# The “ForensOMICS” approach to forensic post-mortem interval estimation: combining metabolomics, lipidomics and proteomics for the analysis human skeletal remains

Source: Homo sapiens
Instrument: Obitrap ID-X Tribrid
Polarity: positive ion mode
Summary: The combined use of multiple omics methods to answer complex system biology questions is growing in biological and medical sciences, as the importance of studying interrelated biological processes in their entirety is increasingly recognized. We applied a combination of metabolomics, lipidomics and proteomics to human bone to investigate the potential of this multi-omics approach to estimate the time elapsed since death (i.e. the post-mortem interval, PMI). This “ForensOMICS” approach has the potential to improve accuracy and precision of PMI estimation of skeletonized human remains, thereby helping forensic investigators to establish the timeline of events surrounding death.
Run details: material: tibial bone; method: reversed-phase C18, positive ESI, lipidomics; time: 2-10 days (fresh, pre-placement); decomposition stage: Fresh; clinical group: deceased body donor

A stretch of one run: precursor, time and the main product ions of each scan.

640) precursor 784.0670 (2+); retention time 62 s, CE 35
[
1) 135.519 ; intensité 5
2) 147.057 ; intensité 6
3) 151.269 ; intensité 6
4) 165.517 ; intensité 7
5) 169.720 ; intensité 6
6) 173.459 ; intensité 100
7) 175.813 ; intensité 6
8) 201.523 ; intensité 6
9) 202.480 ; intensité 6
10) 230.675 ; intensité 8
11) 279.457 ; intensité 7
12) 784.066 ; intensité 8
13) 842.249 ; intensité 8
14) 896.319 ; intensité 8
15) 1521.030 ; intensité 8
]

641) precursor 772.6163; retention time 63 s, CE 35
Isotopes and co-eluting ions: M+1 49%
[
1) 89.060 ; intensité 100
2) 114.102 ; intensité 41
3) 114.918 ; intensité 36
4) 133.086 ; intensité 72
5) 138.066 ; intensité 42
6) 170.936 ; intensité 50
7) 174.040 ; intensité 52
8) 181.909 ; intensité 50
9) 231.891 ; intensité 52
10) 255.907 ; intensité 56
11) 314.255 ; intensité 50
12) 357.027 ; intensité 56
13) 411.010 ; intensité 54
14) 472.666 ; intensité 64
15) 514.713 ; intensité 61
16) 587.692 ; intensité 62
]

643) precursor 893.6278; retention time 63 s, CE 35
[
1) 114.006 ; intensité 52
2) 136.992 ; intensité 63
3) 243.153 ; intensité 85
4) 286.179 ; intensité 84
5) 333.366 ; intensité 90
6) 425.447 ; intensité 88
7) 560.967 ; intensité 90
8) 576.831 ; intensité 88
9) 650.531 ; intensité 100
10) 830.267 ; intensité 90
]

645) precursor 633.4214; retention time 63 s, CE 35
[
1) 82.030 ; intensité 71
2) 171.113 ; intensité 91
3) 240.978 ; intensité 76
4) 314.069 ; intensité 89
5) 316.194 ; intensité 74
6) 445.092 ; intensité 75
7) 460.412 ; intensité 81
8) 573.279 ; intensité 100
9) 598.611 ; intensité 87
]

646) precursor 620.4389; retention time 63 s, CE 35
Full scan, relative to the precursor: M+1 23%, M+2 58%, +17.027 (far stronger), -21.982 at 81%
[
1) 87.044 ; intensité 14
2) 89.060 ; intensité 30
3) 94.928 ; intensité 11
4) 107.930 ; intensité 11
5) 115.003 ; intensité 11
6) 133.086 ; intensité 30
7) 165.092 ; intensité 12
8) 177.113 ; intensité 13
9) 204.087 ; intensité 11
10) 233.190 ; intensité 12
11) 277.218 ; intensité 24
12) 282.147 ; intensité 11
13) 304.320 ; intensité 12
14) 491.290 ; intensité 17
15) 603.412 ; intensité 24
16) 620.443 ; intensité 100
]

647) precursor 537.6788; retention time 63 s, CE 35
[
1) 89.060 ; intensité 100
2) 99.102 ; intensité 53
3) 100.960 ; intensité 56
4) 102.067 ; intensité 53
5) 111.101 ; intensité 54
6) 133.086 ; intensité 63
7) 137.891 ; intensité 62
8) 189.899 ; intensité 51
9) 220.779 ; intensité 57
10) 221.140 ; intensité 58
11) 244.256 ; intensité 59
12) 247.765 ; intensité 57
13) 374.934 ; intensité 54
14) 439.380 ; intensité 63
]

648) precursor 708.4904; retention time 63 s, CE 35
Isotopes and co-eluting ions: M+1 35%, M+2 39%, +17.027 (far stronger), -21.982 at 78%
[
1) 89.060 ; intensité 34
2) 133.087 ; intensité 22
3) 138.062 ; intensité 16
4) 227.203 ; intensité 19
5) 228.210 ; intensité 16
6) 277.219 ; intensité 17
7) 374.871 ; intensité 17
8) 383.143 ; intensité 29
9) 439.209 ; intensité 42
10) 467.272 ; intensité 16
11) 495.272 ; intensité 100
12) 551.331 ; intensité 32
13) 607.396 ; intensité 27
14) 632.880 ; intensité 17
15) 663.461 ; intensité 61
16) 694.160 ; intensité 20
]

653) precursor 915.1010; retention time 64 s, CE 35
[
1) 119.963 ; intensité 62
2) 124.065 ; intensité 65
3) 130.092 ; intensité 80
4) 139.997 ; intensité 73
5) 141.911 ; intensité 73
6) 146.877 ; intensité 65
7) 164.800 ; intensité 74
8) 262.806 ; intensité 100
9) 277.264 ; intensité 91
10) 506.922 ; intensité 91
11) 626.569 ; intensité 95
]

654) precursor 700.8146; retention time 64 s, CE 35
[
1) 86.982 ; intensité 30
2) 87.045 ; intensité 36
3) 89.060 ; intensité 100
4) 133.087 ; intensité 100
5) 135.144 ; intensité 26
6) 177.113 ; intensité 35
7) 278.219 ; intensité 27
8) 353.158 ; intensité 26
9) 421.289 ; intensité 28
10) 570.473 ; intensité 27
11) 619.986 ; intensité 31
]

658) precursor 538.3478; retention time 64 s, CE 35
[
1) 89.060 ; intensité 100
2) 98.064 ; intensité 43
3) 106.060 ; intensité 40
4) 133.086 ; intensité 53
5) 169.086 ; intensité 52
6) 234.163 ; intensité 43
7) 401.395 ; intensité 45
8) 453.062 ; intensité 45
]

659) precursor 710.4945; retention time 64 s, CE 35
[
1) 89.061 ; intensité 100
2) 130.894 ; intensité 29
3) 133.087 ; intensité 60
4) 164.039 ; intensité 26
5) 177.114 ; intensité 54
6) 188.043 ; intensité 29
7) 266.318 ; intensité 31
8) 296.728 ; intensité 26
9) 305.002 ; intensité 32
10) 394.201 ; intensité 27
11) 471.809 ; intensité 33
12) 520.645 ; intensité 34
]

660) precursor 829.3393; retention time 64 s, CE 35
[
1) 89.974 ; intensité 45
2) 120.970 ; intensité 65
3) 183.872 ; intensité 79
4) 417.909 ; intensité 100
5) 641.678 ; intensité 96
]

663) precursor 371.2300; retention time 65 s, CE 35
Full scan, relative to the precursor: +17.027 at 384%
[
1) 64.978 ; intensité 48
2) 74.910 ; intensité 50
3) 89.060 ; intensité 79
4) 91.061 ; intensité 50
5) 101.060 ; intensité 100
6) 111.044 ; intensité 67
7) 129.055 ; intensité 85
8) 147.065 ; intensité 74
9) 227.129 ; intensité 56
]

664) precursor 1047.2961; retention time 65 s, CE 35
[
1) 129.940 ; intensité 61
2) 135.085 ; intensité 61
3) 263.273 ; intensité 71
4) 414.096 ; intensité 96
5) 571.196 ; intensité 100
6) 668.920 ; intensité 88
7) 765.519 ; intensité 90
8) 805.820 ; intensité 90
]

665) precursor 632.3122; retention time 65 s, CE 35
[
1) 89.060 ; intensité 100
2) 133.086 ; intensité 70
3) 166.125 ; intensité 61
4) 214.752 ; intensité 57
5) 378.913 ; intensité 51
6) 414.975 ; intensité 53
7) 436.903 ; intensité 59
]

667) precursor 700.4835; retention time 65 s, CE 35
[
1) 89.060 ; intensité 100
2) 133.087 ; intensité 66
3) 135.016 ; intensité 20
4) 177.114 ; intensité 43
5) 184.028 ; intensité 21
6) 243.899 ; intensité 25
7) 311.907 ; intensité 21
8) 529.608 ; intensité 23
]

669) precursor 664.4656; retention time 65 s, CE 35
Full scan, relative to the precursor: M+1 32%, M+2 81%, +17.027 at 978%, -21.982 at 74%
[
1) 83.110 ; intensité 12
2) 89.060 ; intensité 28
3) 109.980 ; intensité 12
4) 133.086 ; intensité 25
5) 135.962 ; intensité 12
6) 183.960 ; intensité 12
7) 191.818 ; intensité 11
8) 204.037 ; intensité 12
9) 277.217 ; intensité 23
10) 327.078 ; intensité 17
11) 440.209 ; intensité 25
12) 495.267 ; intensité 13
13) 496.271 ; intensité 41
14) 510.952 ; intensité 13
15) 552.329 ; intensité 16
16) 608.401 ; intensité 24
17) 647.438 ; intensité 18
18) 664.468 ; intensité 100
]

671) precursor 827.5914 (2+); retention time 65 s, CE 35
[
1) 142.879 ; intensité 17
2) 149.373 ; intensité 19
3) 151.021 ; intensité 19
4) 171.302 ; intensité 20
5) 173.455 ; intensité 100
6) 173.465 ; intensité 86
7) 181.439 ; intensité 18
8) 186.341 ; intensité 19
9) 302.736 ; intensité 21
10) 369.701 ; intensité 25
11) 370.077 ; intensité 29
12) 395.984 ; intensité 22
13) 447.730 ; intensité 24
14) 746.755 ; intensité 32
15) 810.064 ; intensité 28
16) 922.853 ; intensité 25
]

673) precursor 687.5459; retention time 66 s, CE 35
[
1) 83.879 ; intensité 42
2) 87.044 ; intensité 39
3) 89.060 ; intensité 100
4) 133.086 ; intensité 77
5) 236.766 ; intensité 41
6) 280.075 ; intensité 42
7) 318.903 ; intensité 47
8) 534.968 ; intensité 43
9) 687.547 ; intensité 79
]

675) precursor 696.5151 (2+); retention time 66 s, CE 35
[
1) 133.086 ; intensité 17
2) 141.760 ; intensité 12
3) 141.970 ; intensité 14
4) 158.326 ; intensité 12
5) 163.171 ; intensité 16
6) 173.456 ; intensité 100
7) 173.465 ; intensité 82
8) 196.782 ; intensité 14
9) 216.653 ; intensité 16
10) 432.292 ; intensité 19
11) 439.762 ; intensité 19
12) 479.268 ; intensité 17
13) 740.666 ; intensité 19
14) 771.154 ; intensité 31
15) 961.928 ; intensité 19
16) 962.240 ; intensité 18
17) 1197.807 ; intensité 20
18) 1345.964 ; intensité 22
]

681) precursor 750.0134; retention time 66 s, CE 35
[
1) 86.123 ; intensité 38
2) 87.926 ; intensité 42
3) 89.060 ; intensité 66
4) 100.870 ; intensité 50
5) 102.862 ; intensité 51
6) 124.060 ; intensité 58
7) 133.086 ; intensité 75
8) 135.066 ; intensité 63
9) 139.146 ; intensité 56
10) 153.005 ; intensité 65
11) 160.871 ; intensité 64
12) 179.095 ; intensité 63
13) 197.785 ; intensité 73
14) 305.971 ; intensité 81
15) 434.785 ; intensité 81
16) 596.752 ; intensité 86
17) 676.493 ; intensité 100
]

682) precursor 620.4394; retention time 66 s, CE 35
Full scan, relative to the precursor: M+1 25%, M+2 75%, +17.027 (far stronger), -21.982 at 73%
[
1) 89.060 ; intensité 41
2) 121.065 ; intensité 16
3) 133.086 ; intensité 36
4) 233.191 ; intensité 16
5) 277.217 ; intensité 23
6) 334.798 ; intensité 15
7) 340.967 ; intensité 11
8) 459.702 ; intensité 13
9) 577.922 ; intensité 15
10) 603.411 ; intensité 32
11) 620.443 ; intensité 100
]

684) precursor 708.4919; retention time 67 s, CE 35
[
1) 89.060 ; intensité 37
2) 133.087 ; intensité 17
3) 177.113 ; intensité 17
4) 227.202 ; intensité 24
5) 243.771 ; intensité 14
6) 256.974 ; intensité 14
7) 277.217 ; intensité 19
8) 299.864 ; intensité 16
9) 371.697 ; intensité 15
10) 383.144 ; intensité 30
11) 439.208 ; intensité 29
12) 477.823 ; intensité 15
13) 495.272 ; intensité 100
14) 526.790 ; intensité 18
15) 536.275 ; intensité 15
16) 551.333 ; intensité 25
17) 581.908 ; intensité 13
18) 607.397 ; intensité 21
19) 663.463 ; intensité 56
20) 666.553 ; intensité 15
21) 691.467 ; intensité 18
22) 708.500 ; intensité 78
]

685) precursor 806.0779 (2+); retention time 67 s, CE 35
[
1) 137.111 ; intensité 11
2) 146.335 ; intensité 11
3) 147.335 ; intensité 13
4) 147.345 ; intensité 19
5) 147.355 ; intensité 51
6) 147.365 ; intensité 40
7) 147.374 ; intensité 24
8) 173.462 ; intensité 100
9) 178.830 ; intensité 14
10) 217.379 ; intensité 15
11) 239.149 ; intensité 15
12) 271.352 ; intensité 14
13) 289.256 ; intensité 15
14) 293.835 ; intensité 16
15) 299.845 ; intensité 13
16) 312.667 ; intensité 15
17) 355.008 ; intensité 16
18) 770.433 ; intensité 16
19) 853.045 ; intensité 16
20) 921.177 ; intensité 18
]

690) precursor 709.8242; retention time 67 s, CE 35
[
1) 87.045 ; intensité 51
2) 89.060 ; intensité 100
3) 121.065 ; intensité 32
4) 133.087 ; intensité 70
5) 151.033 ; intensité 36
6) 168.145 ; intensité 35
7) 227.203 ; intensité 33
8) 446.774 ; intensité 32
9) 664.459 ; intensité 79
]

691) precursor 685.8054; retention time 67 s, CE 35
[
1) 89.060 ; intensité 100
2) 116.037 ; intensité 46
3) 133.086 ; intensité 80
4) 201.759 ; intensité 49
5) 371.252 ; intensité 52
6) 382.975 ; intensité 57
7) 452.796 ; intensité 48
8) 624.979 ; intensité 51
]

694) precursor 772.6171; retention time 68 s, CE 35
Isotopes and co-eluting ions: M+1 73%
[
1) 89.060 ; intensité 97
2) 113.869 ; intensité 50
3) 133.086 ; intensité 100
4) 437.894 ; intensité 83
5) 517.052 ; intensité 73
6) 675.629 ; intensité 88
7) 712.836 ; intensité 90
]

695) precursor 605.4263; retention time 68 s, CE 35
[
1) 127.002 ; intensité 12
2) 352.170 ; intensité 13
3) 370.235 ; intensité 12
4) 568.089 ; intensité 13
5) 605.425 ; intensité 100
]

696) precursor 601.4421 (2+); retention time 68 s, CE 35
[
1) 118.435 ; intensité 8
2) 124.841 ; intensité 8
3) 133.086 ; intensité 38
4) 134.090 ; intensité 12
5) 135.948 ; intensité 8
6) 162.628 ; intensité 10
7) 168.873 ; intensité 11
8) 173.459 ; intensité 100
9) 176.468 ; intensité 11
10) 177.113 ; intensité 16
11) 193.180 ; intensité 9
12) 345.015 ; intensité 10
13) 356.408 ; intensité 10
14) 575.525 ; intensité 11
15) 603.410 ; intensité 14
]

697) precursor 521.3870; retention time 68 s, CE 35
[
1) 89.060 ; intensité 100
2) 104.114 ; intensité 38
3) 116.003 ; intensité 41
4) 147.191 ; intensité 43
5) 234.893 ; intensité 43
6) 301.906 ; intensité 46
7) 318.897 ; intensité 38
]
